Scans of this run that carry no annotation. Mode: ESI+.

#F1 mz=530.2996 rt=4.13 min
(155.027, 7); (155.083, 59); (156.088, 13); (183.152, 7); (217.129, 11); (229.155, 100); (230.165, 15); (259.919, 6); (266.113, 6); (269.135, 6); (302.143, 6); (324.207, 6); (342.067, 6); (399.677, 19); (400.159, 11); (400.673, 8); (406.927, 7); (433.678, 6); (446.679, 7); (483.763, 8); (511.217, 6); (525.633, 6)

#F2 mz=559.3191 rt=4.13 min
(156.115, 11); (166.087, 11); (185.166, 100); (186.183, 11); (199.071, 12); (213.160, 56); (214.170, 9); (216.100, 23); (244.093, 20); (263.136, 46); (314.668, 11); (322.188, 10); (327.201, 12); (435.271, 29); (435.739, 15); (453.235, 13); (480.695, 16); (488.764, 13); (509.787, 11); (509.809, 14); (536.300, 12); (548.355, 17)

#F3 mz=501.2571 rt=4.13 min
(145.048, 8); (155.083, 15); (156.086, 7); (173.130, 8); (183.152, 9); (188.111, 10); (199.120, 8); (204.141, 5); (211.134, 6); (213.090, 10); (213.141, 6); (219.129, 6); (230.113, 100); (231.132, 18); (252.135, 6); (317.162, 6); (331.167, 6); (337.217, 11); (361.163, 7); (365.220, 12); (408.201, 8); (427.466, 6)

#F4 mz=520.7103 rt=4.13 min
(166.082, 10); (166.991, 9); (169.106, 9); (169.138, 20); (181.092, 12); (185.166, 9); (197.134, 9); (229.162, 8); (276.990, 9); (292.131, 25); (298.103, 9); (342.198, 10); (351.160, 13); (358.657, 16); (370.684, 11); (378.694, 12); (379.664, 100); (380.165, 16); (381.031, 8); (393.102, 9); (421.158, 12); (422.677, 8)

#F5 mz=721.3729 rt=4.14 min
(150.097, 58); (164.110, 29); (180.100, 41); (182.130, 17); (194.119, 19); (198.124, 14); (199.078, 19); (213.161, 16); (263.179, 25); (291.164, 15); (293.203, 21); (303.167, 31); (304.188, 16); (321.187, 15); (598.316, 40); (598.822, 69); (599.334, 26); (604.332, 14); (604.846, 16); (613.325, 100); (613.832, 43); (614.327, 32)

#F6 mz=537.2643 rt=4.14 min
(158.066, 30); (169.136, 64); (180.066, 34); (181.097, 45); (217.136, 31); (226.154, 30); (252.101, 28); (263.133, 100); (264.133, 30); (264.153, 29); (276.115, 40); (292.127, 28); (386.128, 32); (421.163, 32); (492.740, 39); (492.774, 34); (493.246, 30); (507.747, 32); (511.260, 40); (516.745, 48); (531.589, 35); (531.918, 36)

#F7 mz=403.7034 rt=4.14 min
(148.063, 9); (169.099, 31); (181.099, 9); (194.123, 9); (217.134, 45); (218.138, 6); (219.149, 61); (220.151, 7); (227.105, 11); (245.114, 100); (246.115, 15); (247.144, 38); (248.148, 7); (288.170, 6); (296.168, 8); (300.174, 5); (316.164, 11); (318.182, 24); (319.195, 5); (321.190, 8); (349.194, 5); (365.196, 8)

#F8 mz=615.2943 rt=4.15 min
(175.119, 27); (181.061, 30); (199.070, 25); (209.056, 19); (226.084, 26); (244.091, 32); (305.163, 28); (322.191, 26); (435.269, 37); (453.246, 73); (453.755, 21); (454.257, 19); (474.254, 100); (474.746, 64); (492.244, 44); (492.750, 43); (493.248, 24); (507.261, 38); (507.748, 34); (508.248, 20); (516.260, 29); (534.263, 33)

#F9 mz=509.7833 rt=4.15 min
(155.117, 29); (157.062, 21); (171.078, 28); (183.114, 63); (185.167, 28); (190.097, 20); (199.092, 20); (200.139, 55); (211.108, 61); (228.134, 100); (244.094, 21); (305.154, 33); (322.190, 63); (360.236, 24); (405.730, 29); (406.236, 41); (435.295, 38); (436.292, 22); (446.461, 23); (453.235, 21); (501.773, 24); (507.294, 62)

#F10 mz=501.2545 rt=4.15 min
(155.080, 6); (183.069, 4); (183.151, 11); (186.124, 4); (213.084, 23); (219.148, 5); (227.103, 5); (230.114, 100); (231.115, 11); (245.117, 5); (247.154, 5); (261.129, 6); (337.222, 12); (337.271, 6); (365.211, 10); (366.220, 4); (366.243, 4); (408.190, 4); (415.233, 4); (415.762, 4); (476.260, 4); (484.301, 4)

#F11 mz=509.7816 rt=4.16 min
(157.098, 22); (181.061, 29); (183.112, 58); (185.055, 20); (185.170, 48); (200.139, 26); (211.112, 40); (226.084, 24); (228.133, 76); (229.127, 23); (233.126, 22); (244.092, 45); (244.123, 35); (322.187, 50); (357.165, 22); (405.725, 100); (406.230, 41); (409.170, 25); (435.265, 57); (444.742, 28); (501.278, 20); (507.295, 84)

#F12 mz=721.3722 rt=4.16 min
(150.093, 47); (180.101, 71); (182.120, 44); (183.119, 33); (185.053, 18); (198.113, 21); (216.118, 20); (216.136, 25); (226.081, 19); (227.063, 18); (263.178, 21); (293.185, 19); (303.165, 39); (598.318, 92); (598.823, 71); (599.327, 32); (604.320, 22); (604.388, 19); (613.328, 100); (613.827, 72); (613.894, 24); (614.343, 34)

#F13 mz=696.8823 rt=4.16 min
(151.124, 21); (159.096, 23); (167.081, 28); (169.129, 67); (197.146, 25); (240.093, 34); (257.148, 21); (258.109, 100); (373.682, 20); (409.249, 20); (436.216, 23); (437.223, 27); (510.795, 25); (531.220, 22); (568.326, 76); (568.831, 60); (569.384, 26); (577.353, 22); (623.179, 20); (687.883, 47); (687.981, 20); (688.863, 32)

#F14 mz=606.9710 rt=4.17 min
(145.052, 22); (162.089, 14); (179.123, 11); (199.107, 41); (201.127, 14); (211.103, 10); (217.135, 16); (219.150, 74); (220.153, 25); (225.128, 16); (227.101, 52); (245.126, 18); (247.113, 14); (247.145, 100); (248.143, 15); (264.129, 12); (318.182, 24); (319.186, 10); (462.243, 10); (525.259, 31); (525.606, 12); (546.964, 10)

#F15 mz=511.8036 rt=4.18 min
(183.152, 16); (185.168, 56); (186.175, 20); (194.124, 12); (211.111, 21); (215.146, 14); (228.135, 40); (229.149, 14); (232.847, 12); (233.126, 15); (245.114, 11); (261.128, 15); (339.172, 11); (340.191, 12); (349.180, 17); (357.174, 26); (391.952, 11); (405.726, 100); (406.229, 63); (435.270, 18); (501.287, 14); (509.380, 11)

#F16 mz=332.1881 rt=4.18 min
(148.991, 17); (149.942, 16); (155.114, 15); (175.122, 39); (180.891, 17); (183.148, 15); (184.121, 16); (190.876, 20); (201.124, 100); (205.109, 23); (216.070, 17); (219.085, 15); (228.171, 20); (236.912, 18); (242.875, 16); (253.166, 47); (254.168, 23); (254.887, 21); (263.142, 32); (269.949, 15); (288.207, 74); (305.164, 30)

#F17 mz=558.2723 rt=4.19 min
(145.051, 25); (155.117, 12); (156.114, 12); (166.088, 30); (185.163, 100); (199.070, 26); (200.150, 14); (213.159, 83); (214.157, 12); (216.097, 24); (226.080, 17); (228.130, 16); (244.089, 26); (322.180, 36); (323.186, 12); (417.241, 14); (435.254, 60); (435.747, 22); (436.217, 15); (444.737, 12); (478.774, 13); (548.362, 40)

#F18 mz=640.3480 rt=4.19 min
(150.095, 27); (180.107, 25); (183.116, 26); (198.120, 30); (212.123, 26); (216.127, 68); (234.128, 25); (243.139, 24); (293.176, 25); (303.172, 33); (326.178, 24); (492.205, 30); (598.323, 100); (598.852, 53); (599.330, 27); (604.322, 26); (604.813, 25); (613.339, 41); (613.419, 24); (613.815, 41); (613.862, 32); (614.334, 26)

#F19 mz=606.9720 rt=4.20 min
(169.099, 23); (199.107, 21); (217.148, 20); (219.153, 70); (228.123, 26); (233.125, 19); (245.131, 30); (246.123, 20); (247.146, 100); (249.141, 16); (266.133, 19); (318.184, 45); (341.121, 16); (414.214, 16); (416.780, 17); (501.381, 17); (501.519, 22); (525.268, 18); (528.727, 19); (547.282, 26); (555.551, 22); (601.339, 16)

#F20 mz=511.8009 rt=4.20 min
(185.165, 58); (186.172, 5); (213.161, 20); (214.163, 2); (228.137, 3); (233.129, 14); (234.136, 3); (245.114, 5); (261.125, 7); (262.121, 3); (326.194, 3); (340.172, 2); (349.184, 6); (397.182, 2); (405.727, 100); (406.230, 31); (406.726, 15); (407.229, 3); (435.291, 2); (451.261, 3); (462.297, 2); (509.308, 3)

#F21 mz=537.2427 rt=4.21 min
(147.050, 88); (150.083, 45); (169.134, 74); (181.097, 100); (223.054, 55); (263.151, 47); (269.075, 54); (292.136, 62); (293.131, 87); (312.112, 43); (317.049, 46); (318.052, 64); (318.665, 49); (323.140, 46); (371.095, 51); (421.169, 74); (440.674, 69); (504.773, 43); (517.248, 44); (525.887, 48); (531.248, 65); (531.938, 55)

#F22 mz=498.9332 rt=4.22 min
(172.108, 14); (186.125, 20); (210.145, 13); (217.132, 36); (219.153, 90); (227.117, 18); (245.124, 26); (247.144, 100); (248.146, 16); (258.146, 21); (316.165, 22); (326.225, 17); (330.172, 12); (354.706, 12); (393.217, 27); (400.708, 16); (416.252, 12); (430.776, 15); (441.992, 13); (467.252, 31); (467.762, 15); (467.835, 13)

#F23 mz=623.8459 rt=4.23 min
(150.085, 21); (155.080, 35); (169.135, 21); (183.117, 31); (201.125, 100); (219.145, 43); (227.065, 25); (227.103, 30); (229.123, 40); (230.130, 28); (247.147, 36); (248.150, 23); (289.113, 21); (318.196, 24); (322.188, 29); (342.195, 29); (413.732, 23); (516.808, 21); (596.590, 22); (598.339, 34); (622.020, 34); (623.846, 42)

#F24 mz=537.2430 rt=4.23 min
(147.044, 34); (155.087, 44); (166.094, 33); (167.083, 32); (169.104, 27); (169.133, 45); (181.102, 77); (183.110, 26); (185.101, 26); (197.110, 36); (258.101, 29); (292.123, 40); (293.131, 28); (335.108, 25); (337.115, 26); (421.187, 36); (427.165, 27); (453.140, 26); (491.376, 27); (531.571, 28); (532.242, 50); (537.249, 100)

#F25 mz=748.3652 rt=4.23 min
(175.113, 38); (183.152, 35); (185.093, 21); (188.074, 21); (205.096, 22); (211.142, 22); (217.124, 39); (219.150, 68); (227.101, 58); (228.133, 31); (247.144, 100); (318.181, 47); (319.193, 22); (326.185, 25); (415.230, 90); (416.232, 47); (544.281, 28); (546.270, 32); (607.875, 22); (662.852, 22); (664.392, 22); (748.370, 30)

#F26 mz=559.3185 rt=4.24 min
(155.118, 8); (157.064, 7); (183.119, 9); (185.167, 100); (186.168, 12); (199.069, 6); (200.140, 7); (211.106, 9); (213.160, 61); (214.163, 8); (216.098, 9); (226.082, 8); (228.134, 9); (244.093, 10); (244.129, 7); (322.187, 9); (327.194, 8); (327.221, 6); (435.272, 15); (453.239, 8); (509.783, 6); (548.354, 7)

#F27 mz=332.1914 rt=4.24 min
(155.125, 16); (156.116, 8); (157.113, 8); (175.121, 21); (183.063, 7); (183.123, 10); (184.098, 9); (184.116, 7); (185.102, 16); (201.122, 100); (202.123, 7); (211.143, 14); (253.169, 42); (254.168, 11); (263.140, 12); (270.190, 15); (271.190, 12); (288.205, 82); (289.203, 11); (305.158, 57); (306.186, 11); (322.186, 28)

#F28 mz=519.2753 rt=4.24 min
(147.048, 18); (154.103, 13); (155.081, 64); (169.108, 25); (169.136, 53); (173.130, 24); (181.098, 82); (197.104, 27); (197.129, 14); (230.112, 15); (258.097, 16); (292.127, 100); (295.149, 17); (365.689, 20); (385.217, 80); (385.722, 18); (410.253, 15); (413.730, 21); (414.228, 17); (421.169, 41); (501.194, 15); (517.239, 21)

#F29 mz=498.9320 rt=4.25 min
(153.082, 15); (186.133, 29); (199.125, 14); (217.139, 24); (219.151, 96); (220.166, 17); (222.149, 14); (227.096, 14); (240.132, 15); (245.126, 24); (247.142, 100); (248.142, 20); (276.148, 24); (318.172, 14); (359.149, 15); (429.507, 14); (452.654, 17); (453.213, 15); (470.143, 17); (471.233, 14); (471.696, 14); (493.196, 21)

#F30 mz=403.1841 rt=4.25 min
(159.094, 20); (181.095, 100); (183.004, 21); (185.102, 20); (199.017, 32); (211.015, 24); (237.117, 20); (240.095, 28); (245.114, 59); (247.146, 20); (258.110, 20); (275.105, 25); (292.132, 58); (292.158, 46); (301.118, 23); (303.090, 22); (310.331, 20); (322.187, 50); (349.946, 21); (365.193, 32); (369.155, 27); (383.216, 20)

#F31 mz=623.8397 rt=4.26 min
(156.103, 11); (171.077, 8); (183.112, 26); (199.071, 11); (200.140, 12); (201.124, 100); (202.129, 12); (209.056, 10); (216.104, 14); (219.149, 20); (226.086, 12); (228.135, 17); (229.118, 79); (322.186, 28); (342.194, 11); (349.148, 9); (358.129, 9); (435.264, 23); (453.254, 8); (509.778, 10); (510.289, 11); (622.022, 13)

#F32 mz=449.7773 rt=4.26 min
(154.098, 24); (156.098, 25); (157.128, 36); (186.139, 33); (204.914, 25); (211.142, 31); (214.130, 50); (220.995, 26); (230.181, 24); (231.174, 100); (254.000, 26); (255.070, 24); (278.156, 80); (310.161, 24); (323.682, 29); (341.158, 35); (342.203, 25); (350.196, 31); (357.256, 27); (377.991, 24); (417.782, 24); (420.045, 27)

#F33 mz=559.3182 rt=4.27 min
(166.087, 5); (181.062, 5); (183.112, 4); (185.165, 100); (186.169, 12); (199.070, 7); (213.159, 45); (214.161, 7); (216.097, 8); (226.086, 3); (228.133, 9); (244.094, 10); (244.124, 6); (322.186, 13); (327.204, 8); (358.132, 4); (435.269, 12); (436.271, 3); (453.241, 6); (509.786, 6); (510.287, 4); (548.354, 6)

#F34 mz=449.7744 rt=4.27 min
(152.084, 31); (155.083, 39); (155.111, 28); (157.110, 32); (165.882, 24); (169.108, 66); (186.149, 33); (195.112, 22); (197.099, 56); (197.129, 22); (214.130, 26); (231.172, 100); (274.148, 24); (278.152, 60); (278.182, 54); (311.222, 24); (326.889, 25); (327.216, 24); (357.916, 25); (390.131, 26); (413.211, 27); (430.256, 44)

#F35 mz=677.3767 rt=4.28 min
(169.009, 15); (169.099, 36); (213.126, 22); (213.153, 26); (215.133, 13); (217.132, 79); (219.148, 20); (226.151, 15); (240.084, 14); (245.129, 100); (246.137, 20); (247.143, 53); (248.151, 15); (263.134, 36); (316.167, 35); (326.212, 15); (327.203, 14); (360.188, 46); (431.228, 14); (450.757, 14); (454.512, 14); (506.263, 17)

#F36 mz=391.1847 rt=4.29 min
(149.027, 52); (154.975, 39); (155.970, 32); (158.990, 41); (183.111, 30); (185.105, 44); (185.163, 100); (186.144, 33); (189.971, 30); (225.048, 45); (265.033, 44); (266.986, 36); (288.217, 31); (314.887, 31); (322.172, 36); (324.339, 33); (343.080, 40); (350.146, 99); (353.150, 36); (370.978, 35); (381.112, 40); (383.119, 31)

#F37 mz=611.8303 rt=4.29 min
(152.084, 23); (155.084, 22); (169.107, 22); (201.120, 60); (205.094, 31); (217.140, 26); (219.150, 22); (231.172, 100); (277.126, 25); (300.195, 27); (317.157, 27); (334.700, 22); (350.173, 21); (366.241, 20); (373.711, 25); (379.702, 21); (382.700, 21); (382.732, 21); (388.701, 27); (422.197, 21); (445.750, 21); (463.332, 21)

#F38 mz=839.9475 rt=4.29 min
(147.080, 14); (155.085, 45); (183.152, 16); (185.166, 32); (213.158, 43); (217.136, 17); (219.152, 12); (244.130, 100); (245.126, 28); (252.107, 9); (252.142, 10); (337.223, 9); (357.215, 7); (360.192, 10); (376.228, 13); (530.793, 8); (652.337, 29); (652.849, 11); (653.349, 8); (733.856, 8); (733.927, 8); (734.362, 8)

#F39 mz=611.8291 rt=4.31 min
(145.050, 21); (155.082, 24); (156.080, 22); (173.126, 28); (183.148, 23); (201.126, 46); (211.143, 20); (217.129, 20); (231.171, 100); (237.130, 20); (245.088, 20); (277.127, 24); (300.190, 29); (317.153, 26); (317.665, 21); (332.157, 39); (341.181, 24); (350.183, 26); (382.710, 20); (431.224, 23); (520.282, 25); (521.294, 23)

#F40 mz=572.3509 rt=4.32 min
(167.119, 5); (169.136, 78); (170.140, 14); (195.115, 13); (197.130, 44); (217.136, 41); (229.160, 5); (245.131, 29); (246.129, 6); (247.137, 6); (279.171, 28); (280.173, 12); (342.180, 12); (343.182, 5); (360.194, 18); (361.189, 5); (376.219, 50); (377.225, 17); (473.280, 100); (474.280, 49); (475.277, 6); (475.312, 6)

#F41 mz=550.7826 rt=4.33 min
(155.082, 19); (155.121, 14); (211.146, 15); (213.084, 19); (217.135, 22); (230.110, 100); (231.120, 17); (235.144, 21); (254.165, 13); (261.156, 18); (280.841, 13); (282.059, 14); (337.227, 16); (343.193, 17); (357.200, 13); (365.218, 41); (421.207, 13); (484.314, 14); (488.120, 15); (497.323, 15); (506.618, 13); (506.952, 14)

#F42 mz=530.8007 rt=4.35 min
(169.097, 30); (193.088, 14); (199.117, 19); (217.133, 35); (219.150, 100); (227.103, 22); (231.177, 39); (232.118, 21); (245.132, 19); (246.183, 14); (247.143, 55); (276.150, 15); (311.850, 13); (341.175, 17); (350.195, 15); (357.208, 14); (359.182, 21); (405.298, 14); (426.236, 23); (516.794, 15); (517.300, 15); (517.331, 17)

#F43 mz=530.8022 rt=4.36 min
(153.066, 20); (155.081, 20); (169.098, 42); (185.162, 32); (214.128, 26); (217.138, 43); (217.161, 25); (218.131, 18); (219.148, 100); (220.150, 22); (231.172, 69); (245.132, 31); (247.153, 38); (277.136, 18); (322.184, 23); (332.164, 20); (341.162, 35); (350.682, 30); (359.181, 26); (406.709, 30); (447.306, 19); (516.786, 20)

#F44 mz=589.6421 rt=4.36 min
(147.082, 16); (155.081, 19); (168.014, 15); (173.128, 79); (174.134, 15); (201.125, 46); (207.085, 24); (217.164, 15); (227.128, 14); (244.136, 100); (245.138, 38); (245.189, 24); (255.168, 25); (289.017, 17); (300.196, 48); (301.194, 24); (309.178, 14); (354.213, 15); (451.686, 28); (452.670, 16); (496.392, 17); (530.836, 17)

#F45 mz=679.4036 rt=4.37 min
(177.108, 8); (213.124, 49); (214.125, 10); (217.136, 40); (219.148, 33); (220.151, 10); (244.136, 8); (245.130, 81); (246.138, 10); (247.143, 13); (263.141, 29); (264.139, 10); (308.205, 9); (316.160, 16); (318.184, 13); (360.194, 100); (361.194, 30); (415.235, 8); (431.223, 33); (432.235, 8); (534.302, 9); (562.309, 13)

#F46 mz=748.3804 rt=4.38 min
(159.099, 8); (183.150, 86); (184.163, 11); (185.094, 27); (188.069, 14); (197.123, 7); (203.106, 21); (205.100, 21); (211.146, 100); (212.149, 10); (272.110, 8); (314.118, 14); (316.137, 18); (318.187, 41); (319.178, 12); (342.196, 13); (415.237, 85); (416.244, 37); (417.235, 7); (431.203, 7); (432.213, 9); (516.286, 8)

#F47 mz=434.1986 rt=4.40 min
(175.123, 24); (183.115, 71); (201.123, 56); (229.114, 30); (253.163, 25); (254.060, 22); (295.683, 100); (296.190, 29); (305.151, 23); (313.688, 57); (314.188, 34); (322.189, 36); (345.117, 20); (346.109, 21); (363.133, 23); (368.118, 90); (377.126, 51); (401.284, 25); (422.520, 26); (423.185, 23); (428.190, 41); (428.522, 32)

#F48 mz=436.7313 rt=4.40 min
(158.993, 39); (166.086, 20); (175.122, 32); (183.114, 45); (196.006, 20); (201.124, 80); (212.134, 20); (236.014, 24); (240.158, 21); (244.091, 21); (272.076, 20); (295.687, 67); (296.194, 35); (300.068, 26); (305.168, 42); (313.683, 100); (322.187, 76); (337.697, 26); (392.167, 20); (395.155, 21); (401.302, 22); (423.168, 29)

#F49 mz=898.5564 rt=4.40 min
(154.102, 23); (159.093, 19); (169.107, 72); (183.076, 15); (183.160, 20); (188.072, 14); (207.134, 16); (212.136, 21); (213.122, 51); (217.140, 25); (226.116, 16); (245.138, 15); (261.110, 27); (263.142, 34); (296.155, 17); (327.876, 15); (360.196, 15); (428.212, 16); (650.376, 15); (706.365, 18); (763.273, 15); (898.550, 100)

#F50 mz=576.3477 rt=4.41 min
(155.083, 17); (169.115, 9); (169.134, 8); (185.167, 44); (186.172, 13); (213.158, 48); (214.166, 10); (229.157, 100); (230.160, 22); (231.167, 11); (240.151, 8); (404.723, 37); (405.723, 9); (406.743, 9); (409.222, 8); (441.748, 16); (442.262, 11); (447.270, 10); (461.281, 15); (470.273, 9); (470.787, 10); (526.810, 14)

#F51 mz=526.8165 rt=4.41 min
(152.092, 10); (155.081, 36); (183.152, 13); (197.135, 10); (211.138, 12); (245.192, 11); (249.119, 11); (311.194, 11); (318.184, 11); (342.232, 33); (356.188, 19); (356.704, 17); (376.225, 14); (382.249, 13); (390.725, 32); (404.726, 100); (404.783, 18); (405.235, 14); (405.724, 21); (410.254, 14); (447.272, 28); (503.718, 11)

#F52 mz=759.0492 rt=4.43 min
(150.091, 11); (192.103, 10); (199.115, 24); (213.129, 10); (217.132, 18); (219.150, 100); (220.161, 15); (227.105, 25); (245.129, 15); (247.142, 97); (247.188, 12); (248.162, 23); (263.142, 17); (292.125, 10); (318.180, 63); (616.988, 10); (617.149, 10); (653.318, 10); (671.019, 9); (676.670, 14); (676.761, 15); (753.053, 17)

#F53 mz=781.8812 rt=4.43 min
(150.088, 22); (199.102, 32); (217.129, 51); (219.153, 50); (225.118, 20); (227.101, 49); (227.131, 23); (245.128, 31); (247.147, 100); (248.146, 46); (288.163, 22); (318.185, 89); (355.167, 26); (542.266, 26); (568.801, 23); (605.303, 23); (613.790, 39); (613.853, 21); (614.279, 42); (649.297, 33); (649.345, 25); (649.809, 30)

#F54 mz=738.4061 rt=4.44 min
(145.051, 16); (183.151, 44); (188.069, 37); (213.123, 100); (217.131, 55); (233.136, 23); (235.107, 18); (245.126, 38); (246.140, 22); (263.139, 50); (360.191, 84); (361.194, 55); (376.233, 23); (441.310, 16); (473.278, 17); (515.284, 17); (523.246, 19); (524.258, 20); (571.826, 26); (615.357, 26); (615.861, 21); (720.385, 17)

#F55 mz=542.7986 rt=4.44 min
(149.070, 13); (150.068, 17); (169.134, 20); (195.075, 22); (197.127, 29); (199.107, 26); (212.146, 13); (230.116, 57); (263.138, 100); (264.144, 30); (265.106, 13); (272.143, 26); (296.196, 24); (298.175, 26); (326.162, 13); (331.171, 17); (360.188, 69); (363.319, 15); (396.266, 13); (397.235, 18); (403.181, 25); (509.282, 14)

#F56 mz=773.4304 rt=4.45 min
(181.073, 11); (233.174, 8); (281.010, 7); (292.136, 7); (305.166, 17); (311.170, 8); (311.200, 10); (322.192, 9); (339.163, 22); (340.156, 11); (407.242, 10); (414.722, 7); (452.226, 7); (460.727, 8); (542.271, 7); (568.151, 7); (590.740, 7); (603.340, 9); (616.541, 7); (626.377, 19); (626.471, 8); (773.431, 100)

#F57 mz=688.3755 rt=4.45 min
(155.083, 31); (167.078, 22); (169.134, 100); (170.142, 25); (183.150, 26); (219.147, 22); (229.159, 20); (234.091, 23); (251.130, 23); (255.102, 22); (338.129, 50); (338.153, 35); (405.718, 23); (409.204, 36); (421.763, 19); (437.206, 90); (438.210, 29); (485.143, 19); (519.718, 23); (568.356, 41); (625.230, 19); (685.375, 22)

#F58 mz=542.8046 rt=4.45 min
(156.071, 11); (168.070, 11); (169.131, 15); (171.110, 13); (200.144, 10); (230.116, 15); (231.117, 13); (263.143, 60); (296.056, 10); (296.192, 30); (298.182, 10); (307.169, 10); (331.156, 13); (360.190, 100); (361.193, 23); (361.227, 12); (395.276, 14); (395.314, 10); (397.237, 10); (458.773, 10); (496.308, 10); (501.178, 11)

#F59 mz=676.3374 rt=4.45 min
(147.081, 22); (169.133, 20); (181.100, 20); (201.107, 18); (213.122, 77); (217.129, 24); (229.105, 24); (231.111, 13); (245.131, 14); (245.168, 27); (260.139, 14); (263.136, 100); (264.131, 17); (276.987, 14); (326.165, 15); (360.188, 31); (431.222, 24); (463.753, 16); (483.763, 14); (487.067, 14); (568.904, 16); (597.420, 15)

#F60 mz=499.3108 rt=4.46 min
(169.136, 10); (197.130, 10); (217.129, 12); (231.170, 45); (239.158, 36); (256.178, 9); (279.167, 17); (313.685, 17); (313.716, 14); (327.687, 100); (328.188, 33); (328.699, 9); (339.174, 9); (370.231, 9); (370.729, 13); (384.236, 17); (384.741, 17); (432.161, 9); (440.769, 11); (441.316, 11); (457.776, 10); (486.212, 10)

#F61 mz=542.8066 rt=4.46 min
(169.131, 8); (195.074, 18); (197.127, 10); (208.123, 7); (212.102, 7); (230.113, 11); (256.102, 10); (263.139, 47); (264.147, 15); (296.190, 19); (300.183, 7); (331.168, 9); (335.170, 7); (360.192, 100); (361.203, 23); (369.697, 10); (397.254, 8); (431.229, 7); (445.095, 7); (452.125, 7); (454.961, 8); (475.217, 7)

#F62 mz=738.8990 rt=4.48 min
(213.125, 79); (217.130, 31); (231.172, 88); (233.092, 30); (245.127, 73); (263.137, 100); (264.153, 36); (360.187, 71); (361.202, 34); (361.221, 33); (441.314, 40); (500.276, 57); (515.274, 65); (515.780, 32); (556.802, 31); (557.310, 35); (571.820, 45); (615.353, 72); (615.858, 57); (630.365, 51); (630.857, 47); (631.370, 33)

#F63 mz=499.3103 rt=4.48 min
(155.086, 23); (155.106, 18); (169.110, 13); (185.100, 22); (200.159, 14); (211.144, 21); (231.166, 65); (231.194, 13); (239.151, 73); (240.153, 24); (254.157, 15); (279.139, 13); (313.690, 31); (327.694, 100); (328.183, 54); (366.147, 16); (383.106, 12); (384.229, 33); (417.979, 18); (426.808, 12); (441.252, 14); (465.913, 13)

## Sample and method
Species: Pseudomonas psychrophila
Preparation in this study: Culture on 10% cheese curd agar 3 days, acetonitrile extraction with sonication 1 h, dried, redissolved in methanol; UPLC C18, water/ACN 0.1% formic acid gradient 10-100% B; Bruker compact or Impact II qTOF.
Strain: JB418
Method: Bruker compact qTOF, 90% methanol
Medium: 10% cheese curd agar
Extract: acetonitrile
Dataset: 20200311 Pseudomonas psychrophila sp JB418 MS2
MassIVE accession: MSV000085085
